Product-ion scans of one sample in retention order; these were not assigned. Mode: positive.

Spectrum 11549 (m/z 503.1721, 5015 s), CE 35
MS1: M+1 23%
strong (>30%): 437.8938 438.9577 485.2137
medium (5-30%): 163.1291 234.0780 241.1969 364.9714 443.6857 453.5529 467.8902 471.3351 484.4475 486.3593 487.4511

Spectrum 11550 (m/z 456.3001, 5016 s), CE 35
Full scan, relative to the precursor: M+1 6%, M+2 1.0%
strong (>30%): 314.3309 315.3537 437.4569 438.3380
medium (5-30%): 236.1358 313.2989 395.1831
weak (<5%): 410.2855

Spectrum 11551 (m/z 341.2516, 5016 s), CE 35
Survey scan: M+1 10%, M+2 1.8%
strong (>30%): 323.2854

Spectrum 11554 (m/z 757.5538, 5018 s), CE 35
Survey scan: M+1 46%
strong (>30%): 479.4611 497.4583 501.4911
medium (5-30%): 431.4067 441.4424 502.5432 519.5212 573.5665 591.8848 699.4777 721.3453 739.0426 739.9372 740.9660

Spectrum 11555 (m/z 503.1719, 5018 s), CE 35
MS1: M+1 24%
strong (>30%): 385.0501 443.3835 484.2870 485.3841
medium (5-30%): 180.7888 271.0722 286.3171 390.4578 413.0359 440.1716 467.7901 471.3228 475.1150 494.0385

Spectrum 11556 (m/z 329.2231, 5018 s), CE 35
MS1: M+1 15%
strong (>30%): 171.9868 174.0191 186.0476 191.0157 229.0903 230.1443 231.0950 270.2133 284.1919 310.2146 312.2458
medium (5-30%): 200.0414 217.0911 228.2803

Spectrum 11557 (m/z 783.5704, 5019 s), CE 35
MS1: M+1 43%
strong (>30%): 434.1634 503.5249 504.4597 519.3691 643.6245 708.5609 723.4205 724.4860 729.6533 766.3249
medium (5-30%): 477.2296 654.8124 748.4840 766.9457

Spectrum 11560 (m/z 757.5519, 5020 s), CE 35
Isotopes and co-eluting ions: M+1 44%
strong (>30%): 479.5739 497.4816 501.4135
medium (5-30%): 281.0974 428.1493 462.3643 498.3013 511.4514 519.3225 545.6972 664.3937 711.5339 739.6814 741.4954

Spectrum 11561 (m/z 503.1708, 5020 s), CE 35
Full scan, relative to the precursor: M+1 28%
strong (>30%): 485.2374
medium (5-30%): 173.1398 241.0326 267.0827 289.7350 343.0595 364.4199 365.0354 374.9652 443.2000 447.3156 449.9203 456.3957 486.5565

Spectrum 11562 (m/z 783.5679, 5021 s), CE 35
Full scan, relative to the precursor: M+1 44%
strong (>30%): 292.3096 627.4976 643.5284 664.6540 672.6230 683.9442 684.8416 718.9647 740.5778 749.1032 750.5970 753.6049 765.2371 767.5875

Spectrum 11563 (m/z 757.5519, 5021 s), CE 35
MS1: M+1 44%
strong (>30%): 502.4746 659.0007 724.4018 741.5349
medium (5-30%): 248.9915 355.9000 479.5067 497.5178 498.5439 501.5362 590.8693 625.4653 713.4468 740.5671

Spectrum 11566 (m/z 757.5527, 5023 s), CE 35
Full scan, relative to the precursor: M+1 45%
strong (>30%): 497.4012 501.3441 739.6999
medium (5-30%): 281.0928 298.7637 479.4975 495.3951 583.3185 594.5017 659.6736 697.7963 723.7033 740.5777 741.6572

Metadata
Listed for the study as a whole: Petroselinum crispum, blank sample
Instrument: LTQ-FT (Thermo Fisher Scientific)
Sample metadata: tissue: root; organism: Petroselinum crispum; treatment: cultivation shelf grown, 34S labeled
Dataset: LC-MS analysis of parsley
